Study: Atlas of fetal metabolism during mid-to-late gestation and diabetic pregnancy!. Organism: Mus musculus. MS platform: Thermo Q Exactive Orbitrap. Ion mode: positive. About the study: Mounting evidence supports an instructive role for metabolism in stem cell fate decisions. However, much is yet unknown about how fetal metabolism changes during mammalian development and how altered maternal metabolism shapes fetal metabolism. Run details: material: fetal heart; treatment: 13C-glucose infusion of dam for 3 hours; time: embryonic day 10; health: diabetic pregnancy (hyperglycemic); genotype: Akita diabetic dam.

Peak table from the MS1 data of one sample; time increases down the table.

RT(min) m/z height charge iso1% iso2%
8.63 175.082 1.7e4 - - -
8.63 206.102 1.3e4 - - -
8.63 118.069 1.1e4 - - -
8.63 198.123 1.1e4 - - -
8.68 353.061 1.8e5 - - -
8.68 250.050 1.1e5 - - -
8.68 185.990 6.5e4 - - -
8.68 325.091 5.9e4 - - -
8.68 161.128 5.7e4 - - -
8.68 156.071 5.3e4 - - -
8.68 375.043 4.8e4 - - -
8.68 749.106 4.2e4 1 37 -
8.68 262.150 2.9e4 - - -
8.68 262.068 2.3e4 - - -
8.68 189.113 2.2e4 - - -
8.68 156.068 2.1e4 - - -
8.68 241.049 1.8e4 - - -
8.68 317.153 1.6e4 - - -
8.68 261.120 1.6e4 - - -
8.68 404.024 1.4e4 - - -
8.74 353.113 2.8e5 1 10 -
8.74 217.154 2.2e5 1 9 -
8.74 305.026 1.9e5 - - -
8.74 424.063 1.7e5 - - -
8.74 232.140 6.9e4 - - -
8.74 327.007 5.4e4 - - -
8.74 422.123 5.1e4 - - -
8.74 142.020 3.0e4 - - -
8.74 243.137 2.0e4 - - -
8.74 89.071 1.5e4 - - -
8.74 171.088 1.3e4 - - -
8.74 238.179 1.3e4 - - -
8.74 173.165 1.3e4 - - -
8.74 174.087 1.1e4 - - -
8.74 200.128 1.0e4 - - -
8.79 262.103 1.4e5 - - -
8.79 169.024 1.3e5 - - -
8.79 205.034 6.6e4 - - -
8.79 186.051 5.6e4 - - -
8.79 212.116 5.2e4 - - -
8.79 276.155 4.5e4 - - -
8.79 268.102 4.4e4 - - -
8.79 179.982 2.7e4 - - -
8.79 88.112 2.4e4 - - -
8.79 190.049 2.3e4 - - -
8.79 186.160 2.2e4 - - -
8.79 284.097 2.1e4 - - -
8.79 201.050 1.9e4 - - -
8.79 76.076 1.3e4 - - -
8.79 197.055 1.3e4 - - -
8.79 141.051 1.2e4 - - -
8.79 186.112 1.2e4 - - -
8.85 204.086 1.5e5 - - -
8.85 221.076 6.2e4 - - -
8.85 261.984 5.8e4 - - -
8.85 339.089 4.7e4 - - -
8.85 349.053 4.5e4 - - -
8.85 234.039 4.2e4 - - -
8.85 223.091 3.5e4 - - -
8.85 136.097 3.4e4 - - -
8.85 210.106 3.0e4 - - -
8.85 142.032 2.6e4 - - -
8.85 206.066 2.4e4 - - -
8.85 341.095 2.4e4 - - -
8.85 142.071 2.3e4 - - -
8.85 210.039 2.1e4 - - -
8.85 248.076 2.1e4 - - -
8.85 392.111 1.9e4 - - -
8.85 193.013 1.8e4 - - -
8.85 207.096 1.6e4 - - -
8.85 228.061 1.6e4 - - -
8.85 226.082 1.6e4 - - -
8.85 227.066 1.4e4 - - -
8.85 214.034 1.3e4 - - -
8.85 192.050 1.1e4 - - -
8.85 218.065 1.0e4 - - -
8.90 459.901 1.7e5 - - -
8.90 144.982 1.1e5 - - -
8.90 176.055 9.0e4 - - -
8.90 210.061 4.6e4 - - -
8.90 142.007 3.8e4 - - -
8.90 180.050 2.9e4 - - -
8.90 140.034 2.7e4 - - -
8.90 158.044 2.0e4 - - -
8.90 260.010 1.9e4 - - -
8.90 231.026 1.9e4 - - -
8.90 142.031 1.8e4 - - -
8.90 248.087 1.7e4 - - -
8.90 198.112 1.4e4 - - -
8.90 137.045 1.2e4 - - -
8.90 336.092 1.0e4 - - -
8.90 230.041 9.8e3 - - -
8.90 224.076 9.1e3 - - -
8.95 200.019 8.8e4 - - -
8.95 335.072 6.9e4 - - -
8.95 248.052 3.7e4 - - -
8.95 213.015 3.1e4 - - -
8.95 340.091 2.8e4 - - -
8.95 343.102 1.4e4 - - -
8.95 97.029 1.4e4 - - -
8.95 522.201 1.3e4 - - -
8.95 217.045 1.2e4 - - -
8.95 703.869 1.1e4 - - -
8.95 190.957 9.0e3 - - -
9.01 140.010 2.6e5 - - -
9.01 116.011 1.6e5 - - -
9.01 324.058 9.6e4 1 15 -
9.01 294.937 5.7e4 - - -
9.01 392.913 4.4e4 - - -
9.01 203.006 4.1e4 - - -
9.01 218.984 3.8e4 - - -
9.01 507.917 2.7e4 - - -
9.01 311.963 2.4e4 - - -
9.01 409.940 2.4e4 - - -
9.01 653.784 2.1e4 - - -
9.01 490.890 1.7e4 - - -
9.01 605.893 1.7e4 - - -
9.01 141.948 1.6e4 - - -
9.01 213.987 1.6e4 - - -
9.01 588.867 1.3e4 - - -
9.01 349.110 1.3e4 - - -
9.01 415.884 1.3e4 - - -
9.01 112.051 1.2e4 - - -
9.01 103.062 1.1e4 - - -
9.01 573.818 9.0e3 - - -
9.01 224.055 8.1e3 - - -
9.07 416.859 3.5e5 1 5 3
9.07 400.899 5.5e4 - - -
9.07 239.924 5.4e4 - - -
9.07 319.890 4.4e4 - - -
9.07 320.874 1.3e4 - - -
9.07 801.847 1.1e4 - - -
9.07 200.055 9.2e3 - - -
9.12 433.886 2.4e5 1 6 -
9.12 447.066 1.5e5 1 14 -
9.12 116.107 6.3e4 - - -
9.12 366.080 6.1e4 - - -
9.12 514.836 5.9e4 - - -
9.12 174.039 5.8e4 - - -
9.12 198.097 4.7e4 - - -
9.12 246.036 2.2e4 - - -
9.12 218.124 1.9e4 - - -
9.12 324.845 1.7e4 - - -
9.12 260.052 1.1e4 - - -
9.12 417.925 9.3e3 - - -
9.12 422.881 9.3e3 - - -
9.12 210.112 7.1e3 - - -
9.18 218.942 7.6e4 - - -
9.18 531.862 5.8e4 - - -
9.18 243.026 5.8e4 1 22 19
9.18 414.895 5.1e4 - - -
9.18 120.966 5.1e4 - - -
9.18 173.985 3.4e4 - - -
9.18 227.222 3.0e4 - - -
9.18 337.115 3.0e4 - - -
9.18 171.040 2.8e4 - - -
9.18 161.992 2.7e4 - - -
9.18 629.839 2.6e4 - - -
9.18 658.739 2.2e4 - - -
9.18 264.143 1.8e4 - - -
9.18 240.170 1.6e4 - - -
9.18 166.086 1.5e4 - - -
9.18 612.811 1.4e4 - - -
9.18 399.903 1.4e4 - - -
9.18 281.073 1.3e4 - - -
9.18 416.880 1.1e4 - - -
9.18 610.850 9.7e3 - - -
9.18 244.879 7.7e3 - - -
9.24 438.841 2.1e5 1 6 -
9.24 212.012 8.2e4 - - -
9.24 267.056 5.2e4 - - -
9.24 528.837 4.5e4 - - -
9.24 278.063 4.2e4 1 25 22
9.24 460.822 3.6e4 - - -
9.24 249.045 2.9e4 - - -
9.24 212.071 2.7e4 - - -
9.24 225.050 1.9e4 - - -
9.24 454.815 1.7e4 - - -
9.24 654.767 1.4e4 - - -
9.24 278.984 1.3e4 - - -
9.24 204.159 1.3e4 - - -
9.24 137.081 1.2e4 - - -
9.24 727.815 9.5e3 - - -
9.24 81.045 9.3e3 - - -
9.24 184.133 8.9e3 - - -
9.24 206.139 7.8e3 - - -
9.24 113.071 6.7e3 - - -
9.29 191.066 1.8e5 1 13 -
9.29 414.883 1.0e5 - - -
9.29 261.036 8.7e4 1 27 18
9.29 336.893 6.2e4 - - -
9.29 171.005 5.7e4 - - -
9.29 353.919 5.1e4 - - -
9.29 430.860 4.3e4 - - -
9.29 257.148 3.9e4 - - -
9.29 174.015 2.8e4 - - -
9.29 536.818 2.7e4 - - -
9.29 626.813 2.6e4 - - -
9.29 248.112 2.2e4 - - -
9.29 188.031 2.1e4 - - -
